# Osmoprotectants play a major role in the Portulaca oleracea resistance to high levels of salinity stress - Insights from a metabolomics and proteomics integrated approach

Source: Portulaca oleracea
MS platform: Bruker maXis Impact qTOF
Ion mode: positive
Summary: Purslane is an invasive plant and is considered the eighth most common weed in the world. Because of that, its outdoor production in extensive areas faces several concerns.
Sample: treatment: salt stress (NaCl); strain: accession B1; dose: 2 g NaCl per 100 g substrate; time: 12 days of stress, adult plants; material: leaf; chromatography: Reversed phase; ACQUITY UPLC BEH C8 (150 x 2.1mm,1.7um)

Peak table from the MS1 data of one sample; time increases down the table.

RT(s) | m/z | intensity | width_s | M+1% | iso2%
46 | 374.0 | 2.1e3 | 2 | - | -
46 | 658.9 | 2.1e3 | 3 | - | -
46 | 193.1 | 2.0e3 | 3 | - | -
46 | 282.0 | 2.0e3 | 3 | - | -
46 | 705.9 | 2.0e3 | 3 | - | -
46 | 764.9 | 1.9e3 | 2 | - | -
46 | 489.0 | 1.8e3 | 2 | - | -
46 | 650.4 | 1.7e3 | 3 | - | -
46 | 199.1 | 1.6e3 | 2 | - | -
46 | 659.9 | 1.6e3 | 2 | - | -
46 | 569.4 | 1.6e3 | 3 | - | -
46 | 506.9 | 1.6e3 | 3 | - | -
46 | 630.9 | 1.5e3 | 3 | - | -
46 | 870.8 | 1.4e3 | 2 | - | -
46 | 752.9 | 1.4e3 | 2 | - | -
46 | 488.0 | 1.2e3 | 2 | - | -
46 | 641.4 | 1.1e3 | 2 | - | -
47 | 585.4 | 2.4e3 | 3 | - | -
47 | 610.9 | 2.2e3 | 3 | - | -
47 | 471.9 | 1.9e3 | 4 | - | -
47 | 868.8 | 1.9e3 | 3 | 79 | -
47 | 726.9 | 1.9e3 | 2 | 62 | -
47 | 611.9 | 1.8e3 | 3 | - | -
47 | 753.9 | 1.7e3 | 2 | - | -
47 | 507.9 | 1.7e3 | 2 | - | -
47 | 95.1 | 1.7e3 | 4 | - | -
47 | 692.9 | 1.6e3 | 2 | - | -
47 | 698.9 | 1.5e3 | 2 | - | -
47 | 532.9 | 1.5e3 | 3 | - | -
47 | 109.6 | 1.3e3 | 3 | - | -
47 | 568.9 | 1.3e3 | 2 | - | -
47 | 693.9 | 1.3e3 | 2 | - | -
47 | 136.1 | 1.3e3 | 2 | - | -
47 | 496.9 | 2.4e3 | 3 | - | -
47 | 581.9 | 2.3e3 | 3 | - | -
47 | 86.5 | 1.7e3 | 4 | - | -
47 | 123.0 | 1.7e3 | 4 | - | -
47 | 273.0 | 1.6e3 | 3 | - | -
47 | 291.0 | 1.4e3 | 2 | - | -
47 | 614.9 | 1.4e3 | 2 | - | -
47 | 176.1 | 1.4e3 | 2 | - | -
47 | 192.1 | 1.3e3 | 2 | - | -
47 | 140.1 | 1.3e3 | 2 | - | -
47 | 557.9 | 1.2e3 | 2 | - | -
47 | 151.0 | 2.7e3 | 4 | - | -
47 | 115.0 | 2.3e3 | 3 | - | -
47 | 413.9 | 1.6e3 | 5 | - | -
47 | 150.1 | 1.5e3 | 4 | - | -
48 | 117.1 | 2.5e3 | 5 | - | -
48 | 119.6 | 2.1e3 | 4 | - | -
48 | 102.0 | 1.8e3 | 4 | - | -
48 | 141.0 | 1.4e3 | 4 | - | -
49 | 142.0 | 2.5e3 | 4 | - | -
49 | 130.1 | 1.8e3 | 3 | - | -
50 | 406.8 | 2.3e3 | 2 | - | -
50 | 238.9 | 1.6e3 | 2 | - | -
50 | 490.8 | 2.9e3 | 2 | - | -
50 | 656.7 | 1.7e3 | 2 | - | -
50 | 474.8 | 1.6e3 | 1 | - | -
51 | 594.7 | 2.3e3 | 1 | - | -
51 | 512.8 | 1.5e3 | 2 | - | -
51 | 294.8 | 2.7e3 | 2 | - | -
51 | 778.6 | 2.4e3 | 2 | - | -
51 | 546.7 | 2.1e3 | 2 | - | -
51 | 862.6 | 2.0e3 | 2 | - | -
51 | 612.7 | 2.0e3 | 1 | - | -
51 | 762.7 | 1.8e3 | 2 | - | -
51 | 780.6 | 1.8e3 | 2 | - | -
51 | 628.7 | 1.7e3 | 1 | - | -
51 | 626.7 | 2.9e3 | 2 | - | -
51 | 710.7 | 2.4e3 | 2 | - | -
51 | 846.6 | 2.3e3 | 1 | - | -
51 | 678.7 | 2.0e3 | 1 | - | -
51 | 696.7 | 2.0e3 | 2 | - | -
51 | 572.7 | 2.0e3 | 2 | - | -
51 | 864.6 | 2.0e3 | 2 | - | -
51 | 794.6 | 1.9e3 | 1 | - | -
53 | 189.2 | 2.5e3 | 1 | - | -
54 | 142.0 | 2.3e3 | 3 | - | -
54 | 97.0 | 1.9e3 | 2 | - | -
54 | 175.1 | 1.9e3 | 3 | - | -
55 | 133.1 | 2.2e3 | 1 | - | -
55 | 373.0 | 2.1e3 | 2 | - | -
56 | 336.1 | 2.5e3 | 3 | - | -
56 | 232.0 | 1.7e3 | 1 | - | -
56 | 414.9 | 1.6e3 | 2 | - | -
57 | 243.0 | 2.4e3 | 4 | - | -
57 | 416.9 | 2.2e3 | 3 | - | -
57 | 103.1 | 2.0e3 | 23 | - | -
57 | 90.1 | 2.0e3 | 2 | - | -
57 | 173.0 | 1.7e3 | 1 | - | -
59 | 120.1 | 2.1e3 | 4 | - | -
60 | 223.1 | 2.2e3 | 5 | - | -
60 | 220.0 | 1.9e3 | 7 | - | -
60 | 346.0 | 1.8e3 | 2 | - | -
60 | 328.1 | 1.8e3 | 4 | - | -
61 | 358.1 | 2.4e3 | 4 | - | -
61 | 540.0 | 2.1e3 | 2 | - | -
61 | 159.1 | 1.8e3 | 4 | - | -
61 | 233.0 | 1.7e3 | 3 | - | -
61 | 266.0 | 1.6e3 | 2 | - | -
61 | 97.0 | 1.6e3 | 4 | - | -
61 | 153.1 | 1.5e3 | 2 | - | -
61 | 166.1 | 2.1e3 | 2 | - | -
61 | 532.1 | 1.9e3 | 2 | - | -
62 | 99.0 | 2.2e3 | 4 | - | -
62 | 175.0 | 1.7e3 | 2 | - | -
62 | 228.1 | 1.3e3 | 2 | - | -
62 | 324.0 | 1.3e3 | 2 | - | -
63 | 203.1 | 2.9e3 | 4 | - | -
63 | 260.2 | 1.7e3 | 2 | - | -
63 | 130.6 | 2.1e3 | 2 | - | -
64 | 198.1 | 2.7e3 | 5 | - | -
65 | 119.1 | 1.6e3 | 14 | - | -
66 | 240.1 | 1.9e3 | 4 | - | -
67 | 262.0 | 2.0e3 | 8 | - | -
68 | 127.0 | 1.5e3 | 2 | - | -
68 | 560.2 | 1.8e3 | 3 | - | -
68 | 149.0 | 1.3e3 | 2 | - | -
70 | 142.0 | 1.5e3 | 3 | - | -
70 | 161.0 | 1.4e3 | 3 | - | -
71 | 207.0 | 2.1e3 | 9 | - | -
71 | 255.1 | 2.4e3 | 2 | - | -
72 | 343.1 | 2.5e3 | 4 | - | -
72 | 738.2 | 1.9e3 | 2 | - | -
72 | 332.2 | 1.9e3 | 2 | - | -
72 | 157.0 | 1.7e3 | 2 | - | -
72 | 198.1 | 1.4e3 | 3 | - | -
72 | 97.0 | 2.3e3 | 3 | - | -
72 | 187.1 | 2.0e3 | 2 | - | -
72 | 259.1 | 1.9e3 | 3 | - | -
72 | 315.1 | 1.9e3 | 3 | - | -
72 | 307.1 | 1.8e3 | 3 | - | -
73 | 85.0 | 2.2e3 | 2 | - | -
73 | 441.1 | 1.8e3 | 2 | - | -
73 | 783.2 | 1.7e3 | 3 | - | -
73 | 276.0 | 1.3e3 | 1 | - | -
73 | 180.1 | 1.9e3 | 2 | - | -
73 | 119.1 | 1.3e3 | 10 | - | -
74 | 381.1 | 2.2e3 | 6 | - | -
76 | 142.0 | 1.8e3 | 7 | - | -
77 | 247.0 | 1.5e3 | 4 | - | -
79 | 103.1 | 2.9e3 | 8 | - | -
80 | 381.1 | 1.6e3 | 5 | - | -
81 | 180.1 | 1.3e3 | 3 | - | -
81 | 289.1 | 1.8e3 | 4 | - | -
81 | 153.1 | 1.6e3 | 4 | - | -
81 | 702.3 | 1.5e3 | 2 | - | -
82 | 343.1 | 1.4e3 | 2 | - | -
87 | 307.0 | 1.5e3 | 4 | - | -
87 | 99.0 | 1.5e3 | 3 | - | -
87 | 293.0 | 2.7e3 | 6 | - | -
87 | 189.1 | 1.7e3 | 5 | - | -
88 | 119.1 | 1.6e3 | 12 | - | -
88 | 322.1 | 2.3e3 | 6 | - | -
88 | 206.0 | 1.7e3 | 5 | - | -
88 | 287.1 | 1.4e3 | 3 | - | -
89 | 171.1 | 1.8e3 | 3 | - | -
89 | 175.1 | 2.1e3 | 4 | - | -
89 | 175.0 | 2.6e3 | 6 | - | -
89 | 345.1 | 2.3e3 | 9 | - | -
89 | 193.0 | 1.5e3 | 4 | - | -
90 | 215.0 | 1.4e3 | 4 | - | -
90 | 210.1 | 1.9e3 | 6 | - | -
90 | 336.0 | 1.2e3 | 2 | - | -
94 | 325.1 | 1.4e3 | 3 | - | -
96 | 219.1 | 1.6e3 | 5 | - | -
97 | 305.1 | 1.9e3 | 5 | - | -
97 | 265.1 | 2.2e3 | 7 | - | -
98 | 119.1 | 1.4e3 | 5 | - | -
99 | 300.1 | 1.4e3 | 8 | - | -
102 | 142.0 | 1.5e3 | 3 | - | -
102 | 527.2 | 2.1e3 | 3 | - | -
103 | 522.2 | 2.9e3 | 4 | - | -
103 | 163.1 | 2.0e3 | 3 | - | -
105 | 225.1 | 1.8e3 | 2 | - | -
107 | 119.1 | 1.7e3 | 3 | - | -
107 | 149.0 | 2.4e3 | 126 | - | -
116 | 142.0 | 1.6e3 | 12 | - | -
120 | 622.2 | 2.5e3 | 8 | - | -
126 | 203.0 | 1.3e3 | 4 | - | -
127 | 119.1 | 1.8e3 | 7 | - | -
131 | 291.1 | 1.7e3 | 6 | - | -
135 | 119.1 | 1.8e3 | 2 | - | -
136 | 225.1 | 1.6e3 | 2 | - | -
139 | 308.1 | 2.5e3 | 7 | - | -
139 | 203.0 | 1.3e3 | 5 | - | -
141 | 142.0 | 2.2e3 | 30 | - | -
143 | 225.1 | 1.5e3 | 6 | - | -
146 | 159.0 | 1.2e3 | 3 | - | -
151 | 103.1 | 2.9e3 | 12 | - | -
152 | 231.0 | 2.7e3 | 11 | - | -
152 | 292.0 | 2.4e3 | 12 | - | -
152 | 404.0 | 2.0e3 | 5 | - | -
153 | 631.0 | 2.5e3 | 8 | - | -
153 | 630.0 | 2.1e3 | 8 | - | -
153 | 647.0 | 2.0e3 | 8 | - | -
154 | 385.1 | 2.8e3 | 4 | - | -
154 | 177.0 | 1.8e3 | 6 | - | -
154 | 87.0 | 1.3e3 | 3 | - | -
155 | 403.1 | 1.7e3 | 5 | - | -
155 | 440.0 | 1.4e3 | 4 | - | -
156 | 441.0 | 2.4e3 | 11 | - | -
158 | 615.0 | 2.1e3 | 11 | - | -
159 | 346.1 | 1.8e3 | 2 | - | -
160 | 155.1 | 1.8e3 | 5 | - | -
160 | 138.1 | 1.7e3 | 4 | - | -
166 | 142.0 | 1.6e3 | 11 | - | -
166 | 225.1 | 1.2e3 | 4 | - | -
166 | 169.0 | 2.2e3 | 8 | - | -
166 | 431.0 | 1.6e3 | 3 | - | -
167 | 119.1 | 1.8e3 | 9 | - | -
167 | 243.0 | 2.0e3 | 8 | - | -
172 | 215.0 | 1.2e3 | 3 | - | -
174 | 119.1 | 1.6e3 | 3 | - | -
175 | 203.0 | 1.3e3 | 4 | - | -
177 | 159.0 | 1.4e3 | 3 | - | -
184 | 142.0 | 1.7e3 | 8 | - | -
190 | 180.1 | 2.0e3 | 6 | - | -
191 | 203.0 | 1.3e3 | 3 | - | -
192 | 119.1 | 1.4e3 | 7 | - | -
195 | 203.0 | 1.2e3 | 4 | - | -
198 | 285.3 | 1.2e3 | 2 | - | -
200 | 203.0 | 1.2e3 | 3 | - | -
201 | 132.1 | 1.5e3 | 6 | - | -
202 | 142.0 | 1.7e3 | 5 | - | -
203 | 119.1 | 1.6e3 | 5 | - | -
206 | 225.1 | 1.2e3 | 2 | - | -
206 | 285.3 | 1.3e3 | 3 | - | -
208 | 142.0 | 1.2e3 | 4 | - | -
211 | 142.0 | 1.3e3 | 2 | - | -
213 | 119.1 | 1.5e3 | 6 | - | -
214 | 149.0 | 2.0e3 | 34 | - | -
218 | 285.3 | 1.2e3 | 4 | - | -
221 | 142.0 | 1.5e3 | 11 | - | -
226 | 622.2 | 1.5e3 | 3 | - | -
227 | 203.0 | 1.2e3 | 2 | - | -
227 | 119.1 | 1.5e3 | 7 | - | -
232 | 142.0 | 1.4e3 | 12 | - | -
234 | 225.1 | 1.3e3 | 2 | - | -
237 | 261.1 | 1.5e3 | 2 | - | -
238 | 119.1 | 2.0e3 | 17 | - | -
238 | 165.1 | 2.1e3 | 11 | - | -
240 | 136.1 | 2.1e3 | 3 | - | -
241 | 182.1 | 1.7e3 | 9 | - | -
242 | 261.1 | 1.7e3 | 6 | - | -
249 | 225.1 | 1.5e3 | 7 | - | -
254 | 203.0 | 1.2e3 | 2 | - | -
256 | 119.1 | 1.6e3 | 15 | - | -
256 | 142.0 | 1.4e3 | 11 | - | -
273 | 142.0 | 1.4e3 | 4 | - | -
273 | 119.1 | 1.6e3 | 16 | - | -
279 | 142.0 | 1.5e3 | 4 | - | -
283 | 203.0 | 1.3e3 | 2 | - | -
285 | 165.1 | 1.4e3 | 3 | - | -
286 | 142.0 | 1.4e3 | 6 | - | -
289 | 102.1 | 1.4e3 | 4 | - | -
291 | 428.0 | 1.4e3 | 2 | - | -
291 | 102.1 | 1.6e3 | 1 | - | -
291 | 123.1 | 2.7e3 | 3 | - | -
291 | 142.0 | 1.4e3 | 3 | - | -
292 | 102.1 | 2.4e3 | 3 | - | -
294 | 119.1 | 1.5e3 | 4 | - | -
294 | 102.1 | 2.4e3 | 4 | - | -
295 | 650.2 | 2.4e3 | 3 | - | -
295 | 149.0 | 2.0e3 | 99 | - | -
302 | 307.1 | 2.2e3 | 4 | - | -
302 | 119.1 | 1.5e3 | 2 | - | -
302 | 613.2 | 1.5e3 | 4 | - | -
305 | 203.0 | 1.2e3 | 3 | - | -
306 | 537.1 | 2.3e3 | 6 | - | -
307 | 119.1 | 1.6e3 | 7 | - | -
309 | 301.1 | 1.7e3 | 3 | - | -
309 | 782.3 | 2.5e3 | 4 | - | -
315 | 650.2 | 2.2e3 | 3 | - | -
320 | 119.1 | 2.0e3 | 12 | - | -
321 | 195.1 | 1.8e3 | 13 | - | -
322 | 102.1 | 1.2e3 | 2 | - | -
323 | 669.2 | 1.7e3 | 4 | - | -
324 | 704.2 | 2.3e3 | 4 | - | -
327 | 782.3 | 1.9e3 | 3 | - | -
330 | 102.1 | 1.4e3 | 4 | - | -
331 | 225.1 | 1.7e3 | 19 | - | -
332 | 88.1 | 2.6e3 | 3 | - | -
336 | 119.1 | 1.2e3 | 3 | - | -
337 | 205.6 | 1.3e3 | 2 | - | -
337 | 344.1 | 2.7e3 | 3 | - | -
338 | 271.1 | 2.0e3 | 3 | - | -
338 | 311.1 | 1.8e3 | 3 | - | -
338 | 130.0 | 1.5e3 | 2 | - | -
339 | 102.1 | 1.4e3 | 3 | - | -
341 | 119.1 | 1.6e3 | 12 | - | -
343 | 252.2 | 1.9e3 | 16 | - | -
346 | 282.2 | 1.8e3 | 2 | - | -
346 | 163.1 | 2.1e3 | 4 | - | -
346 | 229.1 | 2.0e3 | 2 | - | -
346 | 145.0 | 1.7e3 | 3 | - | -
346 | 303.1 | 1.5e3 | 5 | - | -
348 | 149.0 | 1.9e3 | 11 | - | -
349 | 141.1 | 1.5e3 | 2 | - | -
349 | 87.0 | 1.4e3 | 4 | - | -
354 | 102.1 | 1.5e3 | 6 | - | -
357 | 119.1 | 1.6e3 | 11 | - | -
358 | 141.1 | 2.9e3 | 4 | - | -
358 | 341.1 | 1.4e3 | 2 | - | -
359 | 222.1 | 2.4e3 | 16 | - | -
360 | 458.2 | 1.4e3 | 2 | - | -
362 | 225.1 | 1.9e3 | 21 | - | -
364 | 127.1 | 2.1e3 | 3 | - | -
365 | 164.1 | 2.2e3 | 4 | - | -
367 | 208.1 | 1.9e3 | 9 | - | -
369 | 274.1 | 2.0e3 | 3 | - | -
371 | 225.1 | 1.7e3 | 26 | - | -
372 | 458.2 | 2.7e3 | 3 | - | -
372 | 326.2 | 2.2e3 | 3 | - | -
372 | 149.0 | 2.1e3 | 29 | - | -
372 | 102.1 | 1.8e3 | 10 | - | -
373 | 105.0 | 1.5e3 | 2 | - | -
375 | 464.1 | 2.7e3 | 3 | - | -
377 | 288.1 | 1.6e3 | 2 | - | -
380 | 119.1 | 1.4e3 | 14 | - | -
381 | 195.1 | 2.9e3 | 4 | - | -
382 | 220.1 | 2.5e3 | 3 | - | -
383 | 385.1 | 1.4e3 | 3 | - | -
383 | 102.1 | 1.6e3 | 6 | - | -
383 | 87.0 | 1.3e3 | 8 | - | -
386 | 644.2 | 1.7e3 | 2 | - | -
386 | 675.1 | 1.6e3 | 2 | - | -
386 | 654.2 | 1.5e3 | 2 | - | -
387 | 620.2 | 1.9e3 | 3 | - | -
387 | 119.1 | 1.4e3 | 2 | - | -
388 | 163.0 | 2.6e3 | 4 | - | -
389 | 337.1 | 2.3e3 | 3 | - | -
390 | 377.1 | 2.9e3 | 3 | - | -
390 | 102.1 | 1.7e3 | 6 | - | -
391 | 330.2 | 1.1e3 | 2 | - | -
392 | 370.0 | 2.7e3 | 8 | - | -
393 | 299.1 | 2.0e3 | 3 | - | -
393 | 221.1 | 2.7e3 | 3 | - | -
393 | 245.1 | 2.2e3 | 2 | - | -
394 | 332.1 | 2.7e3 | 3 | - | -
394 | 163.1 | 1.9e3 | 4 | - | -
394 | 656.2 | 1.7e3 | 4 | - | -
394 | 251.1 | 1.9e3 | 3 | - | -
395 | 119.1 | 1.9e3 | 17 | - | -
396 | 225.1 | 1.4e3 | 2 | - | -
398 | 149.0 | 2.0e3 | 27 | - | -
399 | 332.1 | 2.3e3 | 3 | - | -
399 | 390.1 | 1.5e3 | 2 | - | -
399 | 373.1 | 1.2e3 | 2 | - | -
408 | 501.2 | 1.6e3 | 2 | - | -
409 | 474.2 | 2.1e3 | 4 | - | -
410 | 221.1 | 1.9e3 | 3 | - | -
413 | 360.1 | 1.5e3 | 2 | - | -
414 | 147.0 | 2.3e3 | 4 | - | -
414 | 600.2 | 1.8e3 | 1 | - | -
414 | 307.2 | 2.0e3 | 4 | - | -
415 | 339.2 | 2.6e3 | 3 | - | -
416 | 227.1 | 2.5e3 | 4 | - | -
416 | 144.1 | 1.7e3 | 2 | - | -
416 | 132.1 | 1.5e3 | 2 | - | -
417 | 209.1 | 1.8e3 | 4 | - | -
417 | 149.0 | 1.9e3 | 33 | - | -
418 | 192.1 | 1.9e3 | 5 | - | -
418 | 163.0 | 1.8e3 | 8 | - | -
420 | 375.1 | 2.6e3 | 3 | - | -
420 | 225.1 | 2.4e3 | 48 | - | -
420 | 177.1 | 1.7e3 | 3 | - | -
421 | 345.1 | 2.5e3 | 4 | - | -
421 | 346.1 | 1.9e3 | 3 | - | -
421 | 428.2 | 1.9e3 | 2 | - | -
421 | 433.1 | 2.3e3 | 3 | - | -
421 | 572.2 | 2.1e3 | 5 | - | -
421 | 145.0 | 1.5e3 | 2 | - | -
422 | 87.0 | 2.1e3 | 29 | - | -
422 | 147.0 | 2.0e3 | 5 | - | -
426 | 403.2 | 1.6e3 | 3 | - | -
426 | 425.2 | 1.4e3 | 2 | - | -
428 | 96.5 | 1.2e3 | 4 | - | -
429 | 492.2 | 2.3e3 | 2 | - | -
430 | 491.2 | 2.0e3 | 5 | - | -
430 | 815.3 | 2.3e3 | 4 | - | -
431 | 195.1 | 2.1e3 | 4 | - | -
431 | 978.4 | 1.4e3 | 3 | - | -
431 | 223.1 | 2.0e3 | 3 | - | -
432 | 163.1 | 1.7e3 | 2 | - | -
432 | 177.1 | 2.0e3 | 4 | - | -
433 | 832.3 | 1.8e3 | 3 | - | -
433 | 324.1 | 1.4e3 | 1 | - | -
435 | 379.1 | 2.1e3 | 10 | - | -
435 | 119.1 | 1.6e3 | 12 | - | -
436 | 374.1 | 2.2e3 | 4 | - | -
437 | 96.5 | 1.1e3 | 2 | - | -
441 | 374.1 | 1.7e3 | 3 | - | -
441 | 177.1 | 1.7e3 | 3 | - | -
442 | 420.2 | 2.1e3 | 2 | - | -
442 | 304.1 | 2.5e3 | 4 | - | -
443 | 119.1 | 1.7e3 | 4 | - | -
443 | 243.1 | 1.6e3 | 2 | - | -
444 | 360.1 | 1.7e3 | 2 | - | -
